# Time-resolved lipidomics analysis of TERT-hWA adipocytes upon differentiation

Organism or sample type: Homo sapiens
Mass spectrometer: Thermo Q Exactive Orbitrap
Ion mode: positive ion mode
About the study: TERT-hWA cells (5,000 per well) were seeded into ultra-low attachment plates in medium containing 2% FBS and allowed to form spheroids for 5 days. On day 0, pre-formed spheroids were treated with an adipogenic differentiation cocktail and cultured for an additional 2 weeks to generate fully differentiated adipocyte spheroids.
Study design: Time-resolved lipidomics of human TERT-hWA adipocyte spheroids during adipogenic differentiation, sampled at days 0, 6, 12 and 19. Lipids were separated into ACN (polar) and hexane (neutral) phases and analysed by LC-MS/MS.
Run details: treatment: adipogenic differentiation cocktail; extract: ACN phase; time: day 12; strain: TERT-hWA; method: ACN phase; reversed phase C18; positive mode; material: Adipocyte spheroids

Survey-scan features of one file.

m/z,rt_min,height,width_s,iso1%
313.2356,0.23,1.0e4,13,-
279.1799,0.28,1.2e4,29,-
457.2340,0.28,1.1e4,29,-
326.2691,0.28,1.0e4,16,-
261.2219,0.37,1.3e4,29,-
416.8648,0.37,1.3e4,24,-
337.2348,0.37,1.3e4,29,-
283.1906,0.37,1.3e4,21,-
688.5219,0.37,1.1e4,13,-
714.7784,0.46,1.4e4,16,-
780.8070,0.46,1.2e4,16,-
632.8017,0.46,1.1e4,16,-
387.1556,0.46,1.0e4,21,-
320.2437,0.50,1.4e4,16,-
331.2235,0.50,1.3e4,19,-
298.2460,0.50,1.2e4,24,-
329.3250,0.50,1.1e4,21,-
313.2741,0.55,1.1e4,13,-
462.1474,0.64,1.6e4,16,-
311.2559,0.77,1.6e5,22,-
284.1854,0.77,1.5e5,27,-
453.3443,0.81,1.5e5,16,-
313.2352,0.81,7.5e4,30,-
275.1264,0.86,1.5e5,16,-
317.1150,0.86,1.5e5,16,-
328.2333,0.86,1.4e5,8,-
289.1414,0.86,1.3e5,11,-
287.1468,0.86,1.2e5,13,-
293.1362,0.86,1.2e5,11,-
310.2228,0.86,1.2e5,19,-
305.2453,0.86,6.4e4,24,-
430.2657,0.86,6.3e4,13,-
425.2153,0.86,5.9e4,24,-
355.2814,0.86,5.6e4,19,-
281.1727,0.90,1.4e5,22,-
284.9614,0.90,1.4e5,16,-
296.2434,0.90,1.3e5,14,-
297.1675,0.90,1.1e5,14,-
337.1987,0.90,1.1e5,11,-
293.1960,0.90,1.1e5,11,-
365.3011,0.90,7.8e4,19,-
292.2121,0.90,7.6e4,16,-
286.2016,0.90,6.4e4,30,-
261.1460,0.90,6.1e4,11,-
335.1833,0.90,6.1e4,11,-
323.1824,0.90,5.1e4,11,-
377.2302,0.95,1.5e5,11,-
251.1624,0.95,1.5e5,22,-
257.1726,0.95,1.0e5,22,-
263.1622,0.95,9.4e4,14,-
309.2043,0.95,8.8e4,40,-
351.2147,0.95,7.3e4,11,-
305.1722,0.95,5.2e4,22,-
349.1989,0.95,3.7e4,11,-
298.2379,1.00,1.1e5,11,-
270.2066,1.00,8.8e4,14,-
275.1621,1.00,8.3e4,11,-
265.1786,1.00,7.0e4,19,-
319.1882,1.00,6.7e4,14,-
277.1421,1.04,1.2e5,19,-
272.2223,1.04,9.3e4,40,-
321.2045,1.04,7.2e4,16,-
256.1909,1.04,5.9e4,19,-
289.1775,1.04,5.5e4,11,-
284.2223,1.04,5.5e4,19,-
281.2111,1.04,5.5e4,30,-
359.2192,1.04,4.2e4,19,-
328.2120,1.04,4.1e4,16,-
326.2326,1.04,3.5e4,57,-
301.1636,1.09,1.4e5,24,-
258.2067,1.09,1.2e5,22,-
322.2590,1.09,1.1e5,14,-
286.2380,1.09,9.5e4,38,-
255.1958,1.09,8.6e4,22,-
316.2486,1.09,6.6e4,43,-
377.2093,1.09,6.3e4,14,-
283.1903,1.09,5.9e4,32,-
305.2106,1.09,4.6e4,33,-
344.2799,1.09,4.3e4,43,-
297.2049,1.09,4.1e4,27,-
319.2256,1.09,4.0e4,30,-
346.2591,1.09,3.6e4,41,-
344.2435,1.09,3.5e4,51,-
285.2056,1.09,3.3e4,30,-
336.2534,1.09,3.3e4,46,-
311.1849,1.13,1.5e5,14,-
294.2641,1.13,1.1e5,11,-
330.2277,1.13,4.5e4,32,-
338.2321,1.13,3.1e4,14,-
456.7116,1.17,8.0e4,19,-
398.7524,1.17,7.6e4,22,-
396.7554,1.17,6.3e4,22,-
354.2639,1.17,5.1e4,32,-
458.7088,1.17,4.9e4,19,-
514.6709,1.17,4.6e4,14,-
298.2014,1.17,4.1e4,22,-
574.6262,1.17,4.1e4,14,-
400.7494,1.17,3.8e4,16,-
632.5845,1.17,2.9e4,11,-
279.1955,1.22,1.4e5,19,-
